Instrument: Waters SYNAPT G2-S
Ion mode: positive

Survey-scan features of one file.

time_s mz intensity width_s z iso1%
180 330.136 2.3e3 6 - -
180 349.091 2.2e3 4 - -
180 109.065 1.5e3 5 - -
180 248.130 1.3e3 4 - -
180 207.100 1.0e3 8 - -
180 111.081 9.2e2 9 - -
180 161.099 8.8e2 6 - -
180 401.142 8.6e2 6 - -
180 251.139 8.5e2 8 - -
180 263.126 5.6e2 8 - -
180 232.097 4.9e2 6 - -
180 203.107 4.3e2 5 - -
180 288.122 4.0e2 6 - -
180 284.092 4.0e2 7 - -
181 130.066 6.3e3 5 - -
181 308.151 4.0e3 5 - -
181 149.097 2.2e3 6 - -
181 191.143 2.1e3 7 - -
181 241.144 2.0e3 5 - -
181 295.153 1.4e3 5 - -
181 163.112 1.3e3 10 - -
181 407.168 1.3e3 4 - -
181 191.107 1.1e3 5 - -
181 269.172 1.0e3 8 - -
181 195.138 9.8e2 5 - -
181 297.076 7.7e2 7 - -
181 231.138 6.8e2 16 - -
181 280.098 5.6e2 17 - -
181 166.086 4.7e2 10 - -
182 264.121 4.5e3 4 1 16
182 125.097 2.6e3 4 - -
182 139.112 1.2e3 6 - -
182 144.993 5.1e2 15 - -
182 316.117 4.4e2 5 - -
182 330.227 3.8e2 11 - -
182 206.044 3.8e2 8 - -
182 144.102 3.8e2 19 - -
183 447.092 5.0e3 5 1 28
183 269.137 1.3e3 4 - -
183 209.154 1.3e3 5 - -
183 385.185 6.4e2 6 - -
183 369.152 5.3e2 8 - -
183 221.117 4.9e2 20 - -
183 173.059 4.0e2 5 - -
184 123.045 7.0e3 4 - -
184 419.134 6.7e3 4 1 22
184 308.104 3.9e3 4 - -
184 271.060 3.5e3 6 - -
184 107.050 3.4e3 5 - -
184 133.065 3.0e3 4 - -
184 479.165 2.8e3 3 - -
184 251.162 1.2e3 5 - -
184 113.987 6.4e2 9 - -
184 227.071 4.5e2 17 - -
185 309.111 2.6e3 4 - -
185 458.091 1.7e3 4 - -
185 319.060 1.2e3 4 - -
185 188.072 4.4e2 7 - -
186 669.140 5.3e3 4 - -
186 465.073 4.3e3 4 - -
186 464.067 4.1e3 4 - -
186 411.155 3.3e3 4 - -
186 149.060 2.2e3 6 - -
186 547.069 2.1e3 4 - -
186 783.118 2.0e3 4 - -
186 212.091 1.9e3 4 - -
186 144.082 7.3e2 3 - -
186 193.160 7.2e2 7 - -
186 246.044 5.3e2 4 - -
186 199.076 4.0e2 26 - -
187 277.047 2.3e3 8 1 15
187 181.086 2.3e3 5 - -
187 244.029 1.9e3 6 - -
187 313.162 1.8e3 6 - -
187 667.298 9.9e2 3 - -
187 304.061 9.3e2 5 - -
187 250.044 8.7e2 5 - -
187 413.215 8.2e2 7 - -
187 207.102 8.0e2 4 - -
187 471.083 5.9e2 7 - -
187 232.057 4.4e2 4 - -
187 203.068 4.4e2 10 - -
187 132.081 3.8e2 6 - -
187 271.137 3.6e2 5 - -
188 273.076 8.1e3 4 1 17
188 237.149 1.0e3 9 - -
189 237.124 5.4e3 4 - -
189 279.134 3.6e3 4 - -
189 346.168 8.9e2 3 - -
189 276.126 8.1e2 5 - -
189 339.018 5.1e2 11 - -
189 177.091 4.5e2 5 - -
190 335.022 4.5e3 13 1 20
190 204.102 1.5e3 4 - -
190 311.143 1.0e3 6 - -
190 177.055 4.0e2 20 - -
190 145.067 3.9e2 14 - -
190 791.092 3.8e2 7 - -
190 332.153 3.8e2 9 - -
191 255.102 6.2e3 4 - -
191 859.241 6.1e3 6 - -
191 226.144 5.6e3 4 - -
191 147.044 5.5e3 4 - -
191 339.123 5.0e3 4 1 23
191 401.123 4.0e3 4 - -
191 285.112 3.8e3 5 - -
191 347.092 3.1e3 5 - -
191 263.055 2.7e3 4 - -
191 189.055 2.7e3 4 - -
191 165.055 2.5e3 4 - -
191 337.108 1.7e3 4 - -
191 219.066 1.5e3 4 - -
191 151.112 1.4e3 4 - -
191 105.070 1.1e3 8 - -
191 137.060 1.0e3 5 - -
191 173.060 9.0e2 4 - -
191 193.123 8.6e2 4 - -
191 199.021 7.8e2 3 - -
191 225.148 7.7e2 6 - -
191 350.163 7.4e2 4 - -
191 234.149 6.2e2 5 - -
191 219.104 5.5e2 4 - -
191 532.077 4.9e2 4 - -
192 269.137 1.6e3 5 - -
192 517.114 9.2e2 5 - -
192 211.133 7.7e2 3 - -
193 259.097 2.3e3 5 - -
193 165.128 7.9e2 7 - -
193 345.152 4.7e2 11 - -
193 252.160 4.7e2 25 - -
193 407.087 4.6e2 23 - -
194 238.144 8.6e3 5 - -
194 156.066 7.4e3 5 - -
194 163.112 5.5e3 5 - -
194 240.160 3.3e3 6 - -
194 121.102 2.8e3 5 - -
194 110.060 2.2e3 4 - -
194 260.126 2.1e3 4 - -
194 191.143 1.6e3 5 - -
194 135.117 1.5e3 5 - -
194 294.111 1.1e3 7 - -
194 145.101 8.5e2 9 - -
194 376.222 7.5e2 22 - -
194 173.133 7.1e2 5 - -
194 209.154 6.7e2 5 - -
194 1132.110 5.2e2 6 3 224
194 425.182 3.7e2 7 - -
196 287.197 3.1e3 5 - -
196 287.055 1.6e3 4 - -
196 413.996 6.1e2 5 - -
196 291.120 5.4e2 12 - -
196 353.032 3.6e2 19 - -
197 275.125 2.2e3 4 - -
197 235.133 2.0e3 7 - -
197 217.122 1.8e3 5 - -
197 337.037 1.5e3 13 1 22
197 189.126 1.2e3 6 - -
197 207.138 1.0e3 7 - -
197 257.079 9.3e2 10 - -
197 267.157 4.2e2 4 - -
198 507.113 6.4e3 4 - -
198 412.142 3.2e3 5 1 22
198 266.139 2.4e3 6 - -
198 331.081 1.5e3 4 - -
198 149.096 1.3e3 5 - -
198 306.131 8.0e2 6 - -
198 232.170 7.6e2 4 - -
198 397.115 4.3e2 3 - -
199 256.154 5.9e3 5 1 15
199 285.076 2.8e3 16 1 22
199 181.123 2.5e3 4 - -
199 239.125 2.1e3 4 - -
199 477.102 1.6e3 5 - -
199 294.101 4.1e2 7 - -
199 224.128 3.6e2 4 - -
200 459.128 5.4e3 4 - -
200 415.164 3.7e3 4 1 26
200 227.060 3.2e3 5 1 16
200 280.152 2.8e3 4 1 15
200 240.159 2.1e3 4 - -
200 430.129 1.2e3 3 - -
200 233.076 1.0e3 4 - -
200 431.136 9.8e2 4 - -
200 209.049 8.4e2 4 - -
200 301.072 6.8e2 16 - -
200 383.165 6.2e2 10 - -
200 303.064 3.6e2 4 - -
201 211.094 2.3e3 6 - -
201 287.091 1.5e3 6 - -
201 161.060 1.0e3 4 - -
201 401.176 1.0e3 4 - -
201 216.139 8.2e2 5 - -
201 251.126 8.1e2 5 - -
201 147.117 7.2e2 8 - -
201 418.279 6.2e2 6 - -
201 339.091 4.0e2 4 - -
202 134.097 7.1e3 4 1 12
202 261.121 6.1e3 4 - -
202 197.128 4.8e3 4 - -
202 273.112 1.2e3 4 - -
202 379.168 1.1e3 4 - -
202 265.141 9.6e2 7 - -
202 311.182 8.8e2 4 - -
202 199.180 7.5e2 4 - -
202 307.119 5.4e2 4 - -
202 471.126 5.1e2 5 - -
202 307.058 3.8e2 14 - -
203 266.136 2.0e3 6 - -
203 227.126 1.2e3 3 - -
203 227.175 9.8e2 4 - -
203 226.144 8.0e2 6 - -
203 466.169 7.6e2 5 - -
203 153.055 5.5e2 5 - -
203 202.050 5.1e2 4 - -
203 612.231 4.4e2 5 - -
203 223.133 3.9e2 19 - -
204 295.152 2.0e3 10 - -
204 337.161 6.6e2 9 - -
204 248.128 5.8e2 9 - -
205 293.138 2.4e3 6 - -
205 197.081 1.8e3 4 - -
205 460.212 1.1e3 4 - -
205 358.222 9.6e2 5 1 19
205 311.150 7.1e2 5 - -
205 252.121 6.2e2 9 - -
205 230.140 4.6e2 6 - -
205 399.163 4.5e2 6 - -
206 130.065 3.9e3 4 - -
206 282.181 1.7e3 4 - -
206 509.161 1.2e3 4 - -
206 165.091 1.0e3 6 - -
206 151.076 6.6e2 5 - -
206 542.302 6.2e2 5 - -
206 319.126 5.7e2 5 - -
206 236.167 4.6e2 22 - -
206 287.056 4.4e2 14 - -
206 308.147 3.7e2 9 - -
207 238.105 6.3e3 5 1 13
207 141.091 3.4e3 4 - -
207 193.086 2.3e3 4 - -
207 170.118 1.8e3 8 - -
207 216.123 1.3e3 3 - -
207 197.117 1.3e3 5 - -
207 198.113 1.1e3 4 - -
207 254.070 8.6e2 6 - -
207 309.131 3.7e2 17 - -
208 508.180 2.4e3 4 - -
208 247.133 1.7e3 4 - -
208 229.122 1.5e3 3 - -
208 315.123 1.3e3 4 1 18
208 219.138 8.1e2 7 - -
208 344.152 7.2e2 8 - -
208 336.026 6.5e2 25 - -
208 201.128 6.3e2 4 - -
208 370.223 3.8e2 10 - -
209 180.103 5.2e2 11 - -
210 218.079 8.0e3 5 - -
210 234.148 6.0e3 5 1 13
210 209.117 5.2e3 5 1 16
210 275.125 4.9e3 5 1 21
210 233.141 4.6e3 5 - -
210 342.054 2.8e3 5 - -
210 235.133 2.6e3 5 - -
210 411.162 1.9e3 5 - -
210 106.066 1.7e3 5 - -
210 168.102 1.4e3 5 - -
210 218.118 1.4e3 5 - -
210 144.081 1.3e3 7 - -
210 186.092 1.1e3 6 - -
210 188.108 1.1e3 4 - -
210 356.243 9.5e2 5 - -
210 204.138 8.7e2 5 - -
210 181.086 8.4e2 5 - -
210 135.080 5.6e2 8 - -
210 132.081 5.5e2 6 - -
210 217.123 4.6e2 7 - -
212 195.099 3.1e3 4 - -
212 385.183 1.9e3 6 - -
212 342.228 1.0e3 5 - -
212 109.102 8.2e2 6 - -
212 357.004 4.5e2 18 - -
212 237.109 4.4e2 10 - -
212 281.135 4.4e2 7 - -
213 162.022 3.6e3 5 - -
213 233.119 4.1e2 18 - -
214 256.154 2.1e3 4 - -
214 354.136 1.5e3 4 - -
214 383.167 1.4e3 4 - -
214 105.070 1.1e3 5 - -
214 238.145 8.7e2 6 - -
214 181.122 7.2e2 8 - -
214 485.180 6.8e2 7 - -
214 523.116 6.2e2 8 - -
214 147.117 5.8e2 12 - -
215 133.102 8.0e3 4 1 10
215 211.169 6.3e3 4 - -
215 193.159 5.4e3 4 - -
215 425.153 4.4e3 4 1 24
215 369.191 4.2e3 4 - -
215 119.086 3.4e3 4 - -
215 278.136 3.3e3 5 - -
215 541.095 2.9e3 4 1 28
215 387.202 2.7e3 4 1 24
215 404.228 1.4e3 4 - -
215 344.197 1.3e3 4 - -
215 471.153 1.1e3 5 - -
215 135.117 9.8e2 4 - -
215 213.078 9.8e2 3 - -
215 441.118 8.3e2 4 - -
215 440.113 8.1e2 4 - -
215 374.253 8.1e2 5 - -
215 351.180 6.5e2 4 - -
215 431.164 6.3e2 7 - -
216 153.091 1.4e3 3 - -
216 301.161 6.1e2 5 - -
216 125.097 5.7e2 8 - -
216 339.178 5.2e2 5 - -
217 308.148 2.6e3 5 - -
217 179.107 1.7e3 5 - -
217 294.131 1.3e3 4 - -
217 254.138 1.3e3 6 - -
217 272.149 6.7e2 5 - -
217 262.111 4.8e2 13 - -
218 461.108 8.8e2 5 - -
218 207.066 7.0e2 5 - -
218 165.055 6.1e2 5 - -
218 304.116 4.5e2 5 - -
218 145.029 4.1e2 4 - -
219 372.238 3.2e3 4 - -
219 385.182 1.1e3 6 - -
219 265.141 8.7e2 9 - -
219 345.152 8.4e2 4 - -
219 275.125 6.2e2 10 - -
219 194.117 5.7e2 9 - -
219 237.150 4.7e2 7 - -
220 227.126 5.9e2 4 - -
221 211.170 1.2e3 4 - -
221 214.144 6.3e2 4 - -
221 307.153 5.7e2 12 - -
221 163.076 5.1e2 7 - -
222 459.219 7.9e2 4 - -
222 207.101 7.5e2 7 - -
222 351.017 6.6e2 19 - -
222 416.264 6.3e2 5 - -
222 328.211 5.2e2 5 - -
222 269.136 4.9e2 16 - -
222 295.188 4.4e2 8 - -
222 182.119 4.1e2 6 - -
223 281.149 8.1e3 5 - -
223 249.147 4.3e3 4 1 13
223 239.139 2.1e3 4 - -
223 134.097 2.0e3 4 - -
223 176.107 1.1e3 7 - -
223 221.128 1.0e3 4 - -
223 221.118 9.4e2 4 - -
223 307.116 5.4e2 8 - -
223 223.094 4.4e2 6 - -
224 253.154 4.9e3 6 - -
224 195.100 2.1e3 6 - -
224 267.121 2.1e3 6 - -
224 372.238 2.0e3 6 - -
224 319.105 1.6e3 4 - -
224 148.112 1.3e3 4 - -
224 309.125 1.3e3 7 - -
224 297.167 1.2e3 6 - -
224 173.133 5.8e2 7 - -
224 400.270 4.6e2 6 - -
224 137.096 4.6e2 8 - -
224 324.089 4.1e2 5 - -
224 336.151 3.9e2 7 - -
225 135.117 8.9e3 5 - -
225 149.133 7.8e3 5 - -
225 153.128 6.8e3 5 - -
225 206.154 6.1e3 5 - -
225 293.136 6.1e3 5 1 20
225 195.138 5.6e3 5 1 14
225 118.050 4.5e3 5 - -
225 133.101 3.2e3 5 - -
225 235.133 2.7e3 6 - -
225 323.183 2.1e3 6 - -
225 159.117 2.1e3 5 - -
225 224.165 1.9e3 5 - -
225 182.082 1.8e3 5 - -
225 151.112 1.4e3 5 - -
225 107.086 1.3e3 5 - -
225 253.143 1.1e3 7 - -
225 368.149 9.5e2 6 1 35
225 181.086 8.5e2 5 - -
225 217.122 8.4e2 5 - -
225 290.107 7.9e2 5 - -
225 278.135 7.6e2 7 - -
225 131.086 7.1e2 5 - -
225 189.127 6.8e2 10 - -
225 309.131 6.6e2 10 - -
225 309.109 6.2e2 3 - -
225 207.137 6.1e2 6 - -
225 267.139 5.8e2 13 - -
225 383.149 4.5e2 7 - -
225 383.112 4.1e2 10 - -
226 299.055 6.8e3 5 1 19
